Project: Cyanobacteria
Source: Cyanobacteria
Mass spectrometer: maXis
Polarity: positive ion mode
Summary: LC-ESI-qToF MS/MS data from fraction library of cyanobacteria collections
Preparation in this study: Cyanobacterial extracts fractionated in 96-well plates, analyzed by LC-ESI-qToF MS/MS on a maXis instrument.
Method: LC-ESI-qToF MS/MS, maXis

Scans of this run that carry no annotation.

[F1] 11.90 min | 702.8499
158.964/425
226.952/955
227.955/184
289.099/355
292.026/149
345.160/796
346.162/159
362.926/375
376.253/167
401.225/326
430.913/1000
498.905/382
566.896/155
700.666/271

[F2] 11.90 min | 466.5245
137.980/547
158.970/345
226.954/1000
227.960/916
244.976/536
258.279/523
265.958/417
267.157/560
301.218/547
404.818/417
443.160/417
463.276/643
464.437/404
464.510/893

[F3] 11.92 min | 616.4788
140.107/109
158.117/152
180.097/29
338.266/181
339.269/25
360.249/954
361.252/243
362.252/28
378.260/40
613.444/25
616.488/1000

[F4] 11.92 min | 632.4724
158.962/281
169.048/48
174.117/53
226.951/486
361.245/48
362.924/294
376.245/1000
377.247/342
378.245/139
390.268/49
430.909/378
498.902/123
598.809/52
632.479/365

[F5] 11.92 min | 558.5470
226.953/1000
279.196/446
352.896/482
354.879/446
360.249/589
362.260/384
362.929/357
378.267/357
420.882/420
459.525/393
491.137/375
516.517/375
526.313/375
556.441/598

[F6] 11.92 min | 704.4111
147.115/160
158.963/209
189.162/96
226.950/863
227.953/104
289.100/290
290.099/115
345.162/521
362.924/302
430.911/569
498.897/111
566.885/119
702.867/98
704.418/1000

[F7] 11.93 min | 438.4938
214.214/561
214.249/772
215.248/825
241.065/719
242.288/702
243.283/684
301.174/912
371.154/1000
384.322/947
415.911/649
436.235/754

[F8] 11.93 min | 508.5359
158.963/80
226.956/75
232.866/63
256.263/82
256.297/68
257.265/102
284.290/291
306.890/69
340.360/77
349.171/69
475.286/80
506.505/111
506.557/85
508.541/1000

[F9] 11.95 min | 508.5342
85.091/64
256.265/82
256.304/58
270.333/52
284.290/86
371.162/56
470.334/53
503.198/53
505.267/52
505.512/66
506.342/58
506.435/76
506.523/109
508.540/1000

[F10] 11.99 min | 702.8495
158.965/211
226.951/1000
289.100/145
345.162/454
346.170/101
361.138/132
362.926/205
376.243/90
401.224/82
404.136/86
430.914/505
498.908/254
566.892/176
700.661/86

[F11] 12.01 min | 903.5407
158.963/246
226.951/1000
294.934/178
362.925/380
430.912/382
498.902/435
517.216/117
566.891/268
607.264/130
634.873/463
702.869/270
703.875/191
770.850/331
901.638/147

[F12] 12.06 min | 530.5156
158.963/222
167.047/68
226.952/1000
229.159/85
289.110/68
362.927/172
381.719/67
423.740/71
430.915/84
465.218/62
494.799/96
496.820/73
527.377/73
528.533/106

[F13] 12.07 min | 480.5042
130.129/194
143.085/190
172.179/237
228.228/319
254.287/224
256.262/1000
270.273/185
284.299/194
340.359/259
413.276/185
477.240/185
477.331/185
477.378/198
477.410/215

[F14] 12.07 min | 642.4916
140.106/330
158.118/674
164.163/211
180.102/232
181.095/161
226.951/288
338.271/1000
339.269/379
360.251/975
361.256/593
376.245/242
538.579/172
639.467/431
640.476/246

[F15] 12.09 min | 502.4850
111.117/252
151.145/238
158.965/350
184.891/243
226.952/1000
227.956/580
230.097/238
294.943/280
322.884/234
375.290/341
456.851/257
490.301/243
499.361/229
500.516/767

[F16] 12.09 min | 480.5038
173.180/165
226.257/337
228.231/395
256.121/235
256.262/1000
256.307/165
284.291/329
298.312/173
326.345/202
358.818/206
463.508/173
474.187/177
477.082/161
478.535/165

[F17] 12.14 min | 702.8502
158.965/244
226.952/1000
227.961/112
294.942/86
348.262/80
362.927/351
401.222/129
430.916/482
464.846/72
498.903/175
566.891/132
634.873/103
699.718/80
700.652/77

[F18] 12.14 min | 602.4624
122.098/360
158.967/540
165.054/289
226.954/1000
331.237/242
362.924/683
387.327/242
405.317/398
430.910/569
475.328/261
502.499/422
503.501/303
559.550/261
600.377/393

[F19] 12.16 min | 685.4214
226.952/1000
360.251/635
430.915/598
683.590/553

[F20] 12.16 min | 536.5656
183.873/271
226.948/500
254.283/355
282.308/409
284.298/1000
285.298/247
318.797/271
320.324/265
334.138/259
402.451/271
418.443/271
494.529/307
533.487/307
534.548/458

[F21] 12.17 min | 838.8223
158.965/316
172.014/96
226.899/93
226.952/1000
291.189/116
360.240/118
362.926/252
430.914/245
431.928/100
498.901/162
566.894/354
634.880/164
636.883/116
702.866/368

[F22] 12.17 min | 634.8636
158.964/322
226.952/1000
274.995/118
294.942/226
362.927/879
363.932/186
364.944/175
376.244/607
377.256/140
379.242/132
430.914/522
430.986/114
431.917/175
632.441/136

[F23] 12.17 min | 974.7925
226.952/1000
294.945/152
309.132/176
360.266/138
362.929/574
430.917/420
466.538/176
494.569/259
495.570/255
566.902/169
634.872/145
702.862/189
838.840/167
906.828/191

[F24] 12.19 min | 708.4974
369.050/107
439.202/230
440.207/226
495.265/1000
496.268/368
497.273/118
551.326/614
552.323/283
607.395/243
663.454/733
664.455/594
665.462/127
666.485/110
705.467/125

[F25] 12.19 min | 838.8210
158.961/104
226.128/78
226.951/1000
294.941/218
297.312/64
311.290/65
362.934/199
420.336/65
430.919/219
498.891/90
566.888/414
634.874/136
702.857/250
703.880/104

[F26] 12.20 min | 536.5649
222.008/176
226.956/320
268.296/176
284.294/1000
285.304/329
322.160/225
327.339/162
352.362/225
370.137/171
444.369/158
490.803/198
532.387/167
534.584/162
534.644/180

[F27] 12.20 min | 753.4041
94.065/43
226.949/157
294.944/45
362.937/55
614.997/53
685.432/1000
686.436/403
687.437/123
693.345/63
709.375/236
710.383/285
711.377/196
712.381/186
751.535/45

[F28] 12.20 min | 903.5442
226.949/1000
294.936/206
362.924/345
430.910/280
558.645/144
565.245/148
566.249/190
566.892/192
581.275/542
625.264/319
634.879/220
636.881/144
702.858/336
770.855/208

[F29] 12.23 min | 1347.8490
226.951/54
430.915/41
498.904/52
499.230/40
499.902/44
566.893/53
685.433/1000
686.438/598
687.436/120
688.805/41
702.406/62
703.493/39
822.187/37
1347.864/125

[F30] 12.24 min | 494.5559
158.964/265
192.898/144
226.252/136
226.949/1000
242.287/432
242.843/171
254.280/195
270.312/257
319.231/171
362.930/339
375.777/152
447.966/152
491.453/148
492.318/167

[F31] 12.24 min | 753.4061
173.039/48
226.951/118
236.144/44
305.874/47
685.435/1000
686.438/471
687.446/147
688.442/63
709.379/224
710.386/209
711.377/229
712.375/127
713.385/60
714.376/46

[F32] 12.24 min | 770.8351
59.048/96
108.080/338
111.092/168
158.963/278
226.952/1000
362.927/268
430.914/548
463.962/96
488.334/124
498.900/428
515.241/118
566.888/340
634.873/294
702.870/164

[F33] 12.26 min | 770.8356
90.977/79
105.137/79
108.079/125
109.077/141
158.963/389
161.102/79
226.952/1000
362.928/229
430.919/192
431.918/85
432.942/77
498.903/236
566.895/330
567.894/80

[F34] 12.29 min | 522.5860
185.889/746
269.296/582
270.323/791
271.322/686
312.867/582
316.149/686
320.867/701
387.176/686
426.326/731
480.503/1000
485.196/567
489.793/731
520.204/656
520.584/940

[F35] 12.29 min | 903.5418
158.966/162
226.952/1000
362.927/440
430.913/431
498.905/202
565.248/225
566.893/281
581.276/337
582.281/274
625.267/360
634.877/305
702.865/220
770.852/410
901.549/188

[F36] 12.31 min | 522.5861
133.065/602
226.254/931
245.066/835
252.886/658
270.314/1000
271.325/562
317.899/616
330.875/548
370.142/616
439.155/575
456.847/616
480.512/959
520.576/781
521.069/589

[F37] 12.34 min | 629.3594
158.124/235
158.965/299
215.059/222
226.951/634
230.133/222
333.006/281
362.696/226
362.924/493
376.248/1000
377.245/303
422.887/285
430.908/516
488.834/285
530.528/606

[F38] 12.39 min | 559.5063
158.964/747
216.931/905
217.104/442
226.948/1000
270.976/463
279.186/737
284.818/505
296.342/474
323.398/474
352.901/642
422.887/547
429.474/453
556.546/484
557.490/768

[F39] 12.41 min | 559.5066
158.960/837
217.115/535
218.925/500
226.959/419
362.932/500
425.899/430
469.904/558
520.331/581
526.328/512
556.351/512
556.565/430
557.446/663
557.487/1000
557.620/535

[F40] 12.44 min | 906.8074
158.967/151
226.953/1000
294.940/136
362.930/297
430.921/230
498.915/97
503.249/99
566.893/99
581.277/120
631.262/121
634.880/316
702.869/146
770.847/281
904.565/99

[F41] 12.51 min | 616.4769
140.109/474
158.116/255
158.965/237
226.950/519
311.938/180
329.254/180
338.271/192
360.248/1000
361.250/168
362.245/171
362.923/285
498.905/201
613.501/195
614.491/195
